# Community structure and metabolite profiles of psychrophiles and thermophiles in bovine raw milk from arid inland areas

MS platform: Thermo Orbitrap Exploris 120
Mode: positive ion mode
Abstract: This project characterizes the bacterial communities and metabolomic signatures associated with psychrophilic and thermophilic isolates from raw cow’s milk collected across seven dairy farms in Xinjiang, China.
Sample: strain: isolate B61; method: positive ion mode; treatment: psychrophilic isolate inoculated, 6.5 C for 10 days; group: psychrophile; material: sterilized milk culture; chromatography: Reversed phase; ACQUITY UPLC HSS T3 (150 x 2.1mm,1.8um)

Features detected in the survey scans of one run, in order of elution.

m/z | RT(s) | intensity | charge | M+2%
109.1014 | 365 | 4.1e4 | - | -
406.3294 | 365 | 2.5e5 | - | -
407.2337 | 365 | 2.2e5 | 1 | -
249.1830 | 365 | 1.9e5 | - | -
295.2270 | 365 | 1.4e5 | - | -
418.2448 | 365 | 1.3e5 | - | -
502.2938 | 365 | 1.2e5 | 1 | -
335.2200 | 365 | 1.2e5 | - | -
385.8354 | 365 | 9.6e4 | - | -
108.0229 | 365 | 7.6e4 | - | -
291.1947 | 365 | 4.9e4 | - | -
271.2274 | 365 | 4.6e4 | - | -
429.3736 | 365 | 4.5e4 | - | -
745.5016 | 365 | 4.2e4 | - | -
342.3738 | 365 | 8.0e4 | - | -
720.5475 | 365 | 5.9e4 | - | -
221.9943 | 365 | 5.0e4 | - | -
468.3900 | 365 | 4.4e4 | - | -
125.0841 | 365 | 4.4e4 | - | -
227.2010 | 366 | 2.4e5 | - | -
372.3478 | 366 | 1.3e5 | - | -
218.1543 | 366 | 1.2e5 | - | -
306.2433 | 366 | 1.1e5 | - | -
829.3470 | 366 | 7.1e4 | - | -
354.3374 | 366 | 6.5e4 | - | -
113.0347 | 366 | 6.3e4 | - | -
813.2820 | 366 | 5.5e4 | - | -
654.6049 | 366 | 4.2e4 | - | -
330.3008 | 366 | 2.7e5 | 1 | -
478.3223 | 366 | 1.6e5 | - | -
341.1958 | 366 | 7.1e4 | - | -
495.3012 | 366 | 5.3e4 | - | -
104.1071 | 366 | 5.2e4 | - | -
149.0599 | 366 | 2.3e5 | - | -
657.4342 | 366 | 2.3e5 | 1 | -
478.2937 | 366 | 9.8e4 | - | -
121.0285 | 366 | 7.0e4 | - | -
446.2755 | 366 | 7.0e4 | - | -
356.3897 | 366 | 6.6e4 | - | -
192.1385 | 366 | 5.9e4 | - | -
423.1996 | 367 | 2.2e5 | - | -
442.4261 | 367 | 1.7e5 | - | -
449.3722 | 367 | 1.0e5 | - | -
685.6541 | 367 | 6.1e4 | - | -
207.1748 | 367 | 5.4e4 | - | -
885.4963 | 367 | 4.7e4 | - | -
912.7578 | 367 | 4.2e4 | - | -
789.6714 | 367 | 4.2e4 | - | -
284.3316 | 367 | 3.9e5 | 1 | -
330.3371 | 367 | 1.8e5 | 1 | -
337.1056 | 367 | 1.4e5 | - | -
313.2380 | 367 | 6.6e4 | - | -
748.6217 | 367 | 6.1e4 | - | -
553.5111 | 367 | 5.5e4 | - | -
318.0990 | 367 | 1.4e5 | - | -
298.3112 | 367 | 9.3e4 | - | -
123.0806 | 367 | 8.6e4 | - | -
408.3529 | 367 | 5.7e4 | - | -
383.2045 | 367 | 5.6e4 | - | -
126.0552 | 367 | 5.1e4 | - | -
817.7062 | 367 | 4.1e4 | - | -
369.3523 | 367 | 1.0e5 | - | -
473.3186 | 367 | 8.8e4 | - | -
403.2330 | 367 | 5.8e4 | - | -
915.5650 | 367 | 5.1e4 | - | -
125.1327 | 367 | 4.2e4 | - | -
253.1804 | 368 | 7.6e4 | - | -
649.4815 | 368 | 6.5e4 | - | -
488.3014 | 368 | 6.4e4 | - | -
603.5342 | 368 | 5.3e4 | - | -
257.1002 | 368 | 5.0e4 | - | -
438.3010 | 368 | 4.8e4 | - | -
402.3946 | 368 | 2.6e5 | 1 | -
399.8504 | 368 | 8.5e4 | - | -
332.3175 | 368 | 5.3e4 | - | -
287.3138 | 368 | 5.2e4 | - | -
199.1696 | 368 | 2.1e5 | - | -
128.0708 | 368 | 5.3e4 | - | -
201.1641 | 369 | 6.7e4 | - | -
312.3629 | 369 | 1.7e5 | - | -
324.2513 | 369 | 1.4e5 | - | -
331.1810 | 369 | 1.1e5 | - | -
277.1801 | 369 | 1.1e5 | - | -
422.1972 | 369 | 8.4e4 | - | -
430.0896 | 369 | 5.8e4 | - | -
918.5848 | 369 | 5.8e4 | - | -
523.4729 | 369 | 5.6e4 | - | -
325.2170 | 369 | 5.3e4 | - | -
202.1806 | 369 | 4.8e4 | - | -
664.4926 | 369 | 4.5e4 | - | -
213.1138 | 369 | 7.6e4 | - | -
427.2326 | 369 | 6.9e4 | - | -
444.1793 | 369 | 6.4e4 | - | -
911.5558 | 369 | 4.8e4 | - | -
504.2810 | 369 | 1.4e5 | - | -
405.2646 | 369 | 7.4e4 | - | -
310.3110 | 369 | 6.1e4 | - | -
304.3002 | 369 | 6.0e4 | - | -
199.9882 | 369 | 5.3e4 | - | -
285.2989 | 369 | 4.8e4 | - | -
